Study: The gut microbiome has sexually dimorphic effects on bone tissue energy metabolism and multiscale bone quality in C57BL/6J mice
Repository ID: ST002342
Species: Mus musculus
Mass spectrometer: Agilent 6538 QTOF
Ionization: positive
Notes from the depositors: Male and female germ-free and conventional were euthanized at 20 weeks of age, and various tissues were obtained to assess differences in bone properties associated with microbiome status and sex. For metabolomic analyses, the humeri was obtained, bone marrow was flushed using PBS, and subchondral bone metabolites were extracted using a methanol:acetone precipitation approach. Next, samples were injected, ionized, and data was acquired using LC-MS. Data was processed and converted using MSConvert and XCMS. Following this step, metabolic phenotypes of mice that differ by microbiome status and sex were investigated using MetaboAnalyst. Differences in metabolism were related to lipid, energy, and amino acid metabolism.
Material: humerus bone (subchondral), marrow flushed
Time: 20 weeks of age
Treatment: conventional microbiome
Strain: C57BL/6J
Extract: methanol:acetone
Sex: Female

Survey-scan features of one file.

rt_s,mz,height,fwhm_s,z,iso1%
266,208.007,1.2e4,10,-,-
266,354.977,1.1e4,8,-,-
266,323.033,1.1e4,11,-,-
267,132.099,1.2e5,8,1,7
267,192.121,6.3e4,16,-,-
267,188.065,3.3e4,10,-,-
267,114.065,1.7e4,10,-,-
267,339.003,1.4e4,8,-,-
267,657.907,1.0e4,7,2,68
269,668.367,3.1e4,11,2,70
269,660.380,2.3e4,11,2,66
269,332.198,1.5e4,5,-,-
270,166.083,2.8e4,10,-,-
270,176.159,2.6e4,7,-,-
270,226.022,1.2e4,8,-,-
270,242.012,9.3e3,8,-,-
278,170.028,6.2e4,8,-,-
278,154.056,6.1e4,8,-,-
278,136.045,5.3e4,8,-,-
278,384.196,3.8e4,8,2,38
278,761.388,3.4e4,10,1,41
278,392.186,2.2e4,10,-,-
278,114.065,1.4e4,7,-,-
278,285.124,8.3e3,5,-,-
280,745.408,3.7e4,8,1,38
281,682.394,2.3e4,8,2,69
281,674.405,1.9e4,7,2,66
281,208.112,1.5e4,8,-,-
281,671.932,8.7e3,8,-,-
282,120.078,3.6e5,10,1,11
282,103.053,7.0e4,10,-,-
282,107.045,1.8e4,11,-,-
282,118.082,1.7e4,7,-,-
284,136.074,1.0e5,11,1,9
284,123.042,5.2e4,10,-,-
284,165.050,4.0e4,20,-,-
284,776.548,3.2e4,8,1,45
284,119.048,2.7e4,10,-,-
284,226.043,2.2e4,7,-,-
284,182.075,1.9e4,20,-,-
284,147.041,1.5e4,11,-,-
284,131.046,9.2e3,18,-,-
285,748.516,5.2e4,7,1,47
285,774.534,2.0e4,10,1,42
285,770.503,1.6e4,10,-,-
285,133.028,1.1e4,19,-,-
285,798.527,1.0e4,11,-,-
286,724.516,5.8e4,10,1,47
286,752.547,4.7e4,11,-,-
286,746.501,1.8e4,10,-,-
286,778.565,1.2e4,11,1,36
286,830.495,8.3e3,19,-,-
288,792.543,1.4e5,8,1,47
288,100.109,9.6e4,29,1,7
288,814.527,4.2e4,10,1,44
288,750.535,2.6e4,11,1,42
288,387.277,2.1e4,10,-,-
288,788.514,1.7e4,12,1,49
288,836.509,1.2e4,14,1,53
288,812.513,1.1e4,16,1,55
289,768.544,8.1e4,8,1,48
289,764.510,5.3e4,10,1,47
289,790.527,3.9e4,10,1,42
289,365.293,3.1e4,10,1,22
289,786.494,1.9e4,11,1,40
289,485.351,1.7e4,10,-,-
290,229.149,2.6e4,29,-,-
290,754.561,1.3e4,15,1,45
290,796.572,1.2e4,10,-,-
290,128.140,1.1e4,12,-,-
290,173.199,1.0e4,10,-,-
292,702.536,2.7e4,11,1,41
292,740.517,2.1e4,11,1,48
292,728.547,1.7e4,10,1,48
292,726.530,1.6e4,15,-,-
292,700.519,1.5e4,8,1,47
293,406.214,6.1e4,8,2,42
293,789.433,2.9e4,8,1,38
293,766.531,2.4e4,16,1,45
293,214.003,2.2e4,19,-,-
293,696.420,1.9e4,8,2,70
293,414.202,1.9e4,5,1,28
293,805.411,1.3e4,8,-,-
293,704.409,1.0e4,7,2,97
293,192.020,1.0e4,18,-,-
293,229.976,8.8e3,15,-,-
295,744.545,5.1e4,8,1,44
295,746.558,3.0e4,10,1,38
295,137.106,1.4e4,129,-,-
296,718.528,2.9e4,8,1,37
296,716.515,1.9e4,8,1,41
296,152.115,1.4e4,99,-,-
296,730.566,1.1e4,14,1,52
297,102.053,1.7e4,15,-,-
297,704.547,1.3e4,12,1,46
299,124.086,1.6e6,93,1,8
299,138.101,1.1e5,93,1,11
299,179.997,1.6e4,10,-,-
299,357.209,1.2e4,11,-,-
299,166.128,8.6e3,33,-,-
300,164.028,3.1e4,15,-,-
301,122.068,1.2e4,16,-,-
305,718.434,1.2e4,10,2,75
305,112.895,9.5e3,56,-,-
308,428.227,4.3e4,8,2,40
308,833.464,2.1e4,8,1,50
308,849.434,9.1e3,8,1,41
310,150.012,1.4e4,19,-,-
314,116.069,7.0e4,12,1,6
314,160.031,4.5e4,11,-,-
314,836.530,2.6e4,19,1,56
314,176.007,1.0e4,10,-,-
315,154.021,1.1e4,12,-,-
316,343.294,1.1e4,7,-,-
316,530.279,9.1e3,12,1,46
318,812.533,1.6e4,25,1,62
318,740.441,9.0e3,7,2,71
319,788.534,1.3e4,22,1,48
322,790.547,1.1e4,25,-,-
323,450.237,4.2e4,8,2,42
323,877.485,1.3e4,8,1,51
326,158.114,3.1e4,11,1,10
329,191.038,5.1e4,20,1,8
329,207.010,1.3e4,15,-,-
330,144.099,4.8e4,11,1,8
331,130.048,1.9e4,23,-,-
333,488.306,1.2e4,11,-,-
334,466.326,6.3e4,10,1,23
334,464.308,2.8e4,11,1,25
335,140.066,4.6e4,12,1,6
335,156.039,2.1e4,15,-,-
335,257.141,1.1e4,10,-,-
335,385.267,9.3e3,10,-,-
337,118.082,5.0e5,12,1,7
337,438.289,1.1e5,11,1,25
337,526.290,7.0e4,8,1,32
337,460.270,2.2e4,12,1,35
337,472.754,1.8e4,7,2,39
337,548.272,1.6e4,10,1,32
337,482.253,9.1e3,8,-,-
337,921.515,8.9e3,8,1,49
337,480.239,8.9e3,7,-,-
338,502.284,3.1e4,14,1,30
338,524.265,8.7e3,12,-,-
342,480.300,2.7e4,11,1,32
342,478.290,1.3e4,10,-,-
344,482.314,1.6e5,11,1,28
344,504.297,3.9e4,12,1,26
345,476.269,1.7e4,10,1,23
346,454.290,5.3e4,12,1,25
346,627.526,2.1e4,15,1,47
348,454.283,4.7e4,14,1,28
348,909.534,2.3e4,15,1,58
350,502.253,9.6e3,7,-,-
352,494.264,3.6e4,8,2,49
352,468.341,1.4e4,10,1,27
353,878.557,3.2e4,8,1,55
355,440.308,1.3e4,8,1,29
357,854.560,1.6e4,10,1,56
357,790.566,1.4e4,10,1,52
359,834.589,1.8e5,7,1,50
359,856.574,4.0e4,8,1,48
359,852.538,1.4e4,8,1,50
360,830.555,8.7e4,10,-,-
360,832.571,6.2e4,8,1,47
360,820.602,9.6e3,7,-,-
360,126.965,9.3e3,10,-,-
361,806.556,5.1e5,7,1,51
361,810.591,1.3e5,8,1,45
361,828.542,9.7e4,7,1,54
361,792.582,2.5e4,7,1,47
361,886.502,1.2e4,7,1,55
361,818.591,9.9e3,8,1,53
361,844.516,9.3e3,5,-,-
363,782.559,2.4e5,10,1,49
363,804.542,5.5e4,8,1,48
363,796.611,1.4e4,8,1,51
364,768.583,3.8e4,11,1,50
365,786.592,1.7e5,7,1,47
365,788.602,9.7e4,7,1,45
365,784.574,7.8e4,10,1,42
365,516.277,4.7e4,8,2,46
365,100.953,3.8e4,27,-,-
365,814.616,9.7e3,7,-,-
365,111.943,8.3e3,26,-,-
367,772.609,2.0e4,8,-,-
367,506.353,1.5e4,15,-,-
368,760.572,5.2e5,7,1,43
368,758.560,3.2e5,8,1,44
368,762.588,2.1e5,7,1,39
368,780.546,5.8e4,8,1,53
368,754.532,1.4e4,10,-,-
368,774.621,1.1e4,5,-,-
368,840.511,9.3e3,5,-,-
368,504.336,8.8e3,11,-,-
369,746.596,1.2e5,7,1,44
369,732.542,7.1e4,8,1,46
369,744.582,6.1e4,8,1,46
369,770.590,1.6e4,11,-,-
369,718.565,1.5e4,10,-,-
